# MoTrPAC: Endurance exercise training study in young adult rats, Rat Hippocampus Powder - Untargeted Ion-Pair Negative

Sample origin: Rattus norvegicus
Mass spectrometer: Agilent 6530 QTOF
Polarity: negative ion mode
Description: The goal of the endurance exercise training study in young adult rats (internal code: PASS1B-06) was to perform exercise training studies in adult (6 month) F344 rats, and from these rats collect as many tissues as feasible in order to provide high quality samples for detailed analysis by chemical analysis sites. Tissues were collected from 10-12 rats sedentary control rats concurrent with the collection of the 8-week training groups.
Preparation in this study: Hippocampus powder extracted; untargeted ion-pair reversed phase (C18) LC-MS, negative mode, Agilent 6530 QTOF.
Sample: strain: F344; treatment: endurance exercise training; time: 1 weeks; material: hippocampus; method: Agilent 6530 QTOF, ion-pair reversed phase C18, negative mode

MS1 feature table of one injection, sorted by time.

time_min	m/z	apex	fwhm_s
9.60	397.086	1.2e3	6
9.60	839.448	1.1e3	12
9.60	415.097	1.0e3	4
9.62	777.075	4.5e3	5
9.62	1147.145	2.0e3	5
9.62	1169.126	1.8e3	4
9.62	996.088	1.5e3	5
9.62	842.423	1.2e3	7
9.62	1170.396	1.0e3	5
9.63	886.451	4.1e3	9
9.63	883.475	2.9e3	10
9.63	1183.076	2.3e3	6
9.63	961.084	2.2e3	4
9.63	905.126	1.5e3	7
9.63	927.105	1.3e3	8
9.63	659.111	1.2e3	6
9.63	662.050	1.2e3	7
9.63	392.114	1.1e3	8
9.65	382.100	3.5e3	7
9.65	810.051	3.3e3	5
9.65	834.088	3.3e3	5
9.65	832.033	2.4e3	4
9.65	665.022	2.3e3	9
9.65	856.070	2.2e3	6
9.65	1106.072	2.0e3	5
9.65	906.125	1.6e3	7
9.65	884.140	1.3e3	6
9.65	939.108	1.1e3	5
9.67	1045.053	4.4e3	6
9.67	687.051	3.7e3	8
9.67	135.030	3.1e3	7
9.67	1084.090	2.0e3	6
9.67	138.971	1.8e3	4
9.67	878.052	1.4e3	4
9.67	1152.054	1.1e3	6
9.67	1067.034	1.1e3	10
9.68	207.015	5.2e3	8
9.68	718.041	3.1e3	6
9.68	672.021	3.0e3	5
9.68	1138.371	2.6e3	6
9.68	1130.073	2.0e3	6
9.68	1108.091	2.0e3	7
9.68	968.046	1.7e3	5
9.68	917.124	1.4e3	5
9.68	789.376	1.4e3	5
9.68	682.128	1.3e3	18
9.70	962.068	3.3e3	7
9.70	929.006	3.1e3	6
9.70	115.004	2.1e3	6
9.70	694.003	1.8e3	6
9.70	801.080	1.6e3	7
9.70	1159.135	1.6e3	6
9.70	768.093	1.2e3	4
9.70	424.978	1.1e3	5
9.72	402.995	5.0e3	8
9.72	868.002	3.9e3	6
9.72	464.000	2.7e3	6
9.72	526.997	2.4e3	6
9.72	678.095	2.1e3	7
9.72	889.983	1.7e3	5
9.72	649.991	1.2e3	5
9.72	983.490	1.2e3	6
9.72	1006.029	1.1e3	6
9.72	146.966	1.1e3	9
9.73	1098.376	3.2e3	5
9.73	504.077	2.8e3	7
9.73	628.011	2.4e3	4
9.73	716.109	1.9e3	6
9.73	824.414	1.9e3	7
9.73	806.996	1.4e3	7
9.73	1059.353	1.4e3	4
9.73	1137.152	1.3e3	6
9.73	1114.995	1.2e3	4
9.73	821.437	1.1e3	9
9.75	184.986	2.4e3	5
9.75	137.038	2.3e3	4
9.75	771.412	1.5e3	4
9.77	927.500	5.0e3	12
9.77	195.992	2.4e3	5
9.77	561.966	1.6e3	5
9.77	514.037	1.6e3	10
9.77	940.001	1.5e3	9
9.77	708.143	1.5e3	6
9.77	678.014	1.4e3	5
9.78	1185.090	4.4e3	6
9.78	996.008	3.9e3	4
9.78	965.998	3.5e3	4
9.78	1062.020	3.0e3	4
9.78	805.986	2.8e3	5
9.78	59.015	2.5e3	11
9.78	1095.043	2.3e3	4
9.78	1065.998	2.1e3	5
9.78	539.983	2.0e3	6
9.78	928.060	1.5e3	5
9.78	1036.007	1.4e3	5
9.78	1054.000	1.4e3	7
9.78	282.953	1.3e3	5
9.78	709.115	1.2e3	7
9.80	862.017	4.7e3	6
9.80	959.986	4.5e3	4
